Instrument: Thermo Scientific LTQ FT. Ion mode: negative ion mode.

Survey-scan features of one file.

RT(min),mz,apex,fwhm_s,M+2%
29.87,1315.096,6.2e5,6,8
29.87,1382.585,3.5e5,12,28
29.87,1348.590,1.3e5,9,-
29.87,1488.563,1.2e5,10,88
29.87,766.779,1.0e5,14,-
29.87,1304.563,9.8e4,7,56
29.87,1268.586,6.7e4,7,20
29.87,1401.581,6.2e4,9,-
29.87,1309.580,4.2e4,7,-
29.87,1383.087,4.1e4,9,-
29.87,1372.555,3.2e4,12,-
29.87,831.350,2.9e4,12,-
29.87,1444.557,2.8e4,12,-
29.87,656.794,2.4e4,14,-
29.87,1345.080,2.3e4,6,-
29.87,1450.570,2.2e4,12,-
29.87,1357.582,2.1e4,6,-
29.87,696.758,2.0e4,7,-
29.89,674.784,5.5e4,14,-
30.07,1152.549,4.2e4,14,22
30.28,415.198,3.1e4,17,-
30.35,1112.554,5.2e4,11,20
30.39,444.236,6.0e4,15,2
30.46,1152.546,2.5e5,13,21
30.46,1220.539,4.5e4,11,21
30.76,1094.542,2.1e5,14,20
30.76,1162.533,5.0e4,14,20
31.09,1094.543,1.4e5,12,19
31.09,1162.534,3.2e4,12,20
31.16,1152.550,3.1e4,14,23
31.20,245.093,2.2e4,26,-
31.24,289.083,2.2e4,26,-
31.36,1110.538,8.9e4,11,22
31.39,593.152,1.6e5,14,6
31.39,1170.561,2.5e4,11,20
31.87,415.198,3.9e4,17,-
32.15,565.194,5.6e4,16,5
32.19,1150.534,3.2e4,12,-
32.19,947.250,2.7e4,12,14
32.27,1094.543,8.8e4,12,19
32.43,1182.561,2.2e4,12,23
32.47,328.119,3.7e4,19,-
32.47,374.125,3.4e4,19,-
32.79,286.950,2.1e4,183,-
32.86,1164.548,9.0e4,9,21
32.86,949.469,4.0e4,13,15
32.86,220.959,3.1e4,398,-
32.89,1096.555,4.0e5,9,19
32.89,1270.525,3.8e4,11,83
32.89,1086.527,2.0e4,9,41
32.96,1152.544,2.7e6,11,20
32.96,1142.516,1.2e5,11,52
32.96,875.329,6.6e4,1025,-
32.96,1282.509,4.4e4,11,29
32.99,1220.536,4.9e5,9,23
32.99,1326.515,2.0e5,11,86
32.99,1288.525,6.0e4,11,25
32.99,1106.541,4.5e4,11,20
32.99,1186.470,3.7e4,9,106
32.99,1210.508,3.3e4,12,51
32.99,1214.469,3.1e4,12,62
32.99,1394.504,2.5e4,11,98
33.16,965.297,2.6e4,13,15
33.32,1155.568,3.3e4,12,10
33.36,1389.624,2.2e4,15,32
33.56,1166.530,2.9e4,12,23
33.68,740.313,2.0e4,13,-
33.72,949.467,4.7e5,13,15
33.72,1017.457,6.2e4,11,18
33.72,985.446,2.7e4,11,29
34.14,1387.598,5.4e4,9,-
34.25,733.322,3.4e4,16,-
34.33,1392.634,2.7e4,14,-
34.64,667.225,2.1e4,15,-
34.67,1389.608,2.6e5,8,53
34.67,717.308,9.7e4,11,-
34.67,1457.609,8.4e4,11,65
34.71,1180.577,3.5e4,13,-
34.71,1343.606,2.4e4,40,90
34.78,218.962,5.0e4,429,-
34.78,1211.570,3.9e4,13,-
34.91,515.120,1.0e5,19,4
35.02,718.819,2.4e4,15,-
35.14,1152.549,2.3e4,12,25
35.63,1035.469,2.3e4,12,20
35.75,921.270,2.0e4,12,12
35.79,753.301,3.0e4,17,9
36.07,1134.537,6.5e4,13,22
36.14,1106.542,2.0e4,13,21
36.29,1097.542,2.0e4,17,27
36.34,732.315,2.1e4,12,-
36.38,1076.532,3.6e4,12,-
36.38,1166.567,2.1e4,23,21
36.55,348.103,3.4e4,230,-
36.72,1146.695,4.7e4,176,-
36.77,660.400,2.2e4,1023,-
36.80,1076.528,2.1e6,11,21
36.80,1144.521,5.2e5,11,20
36.80,1250.499,2.5e5,11,87
36.80,1066.501,1.1e5,9,49
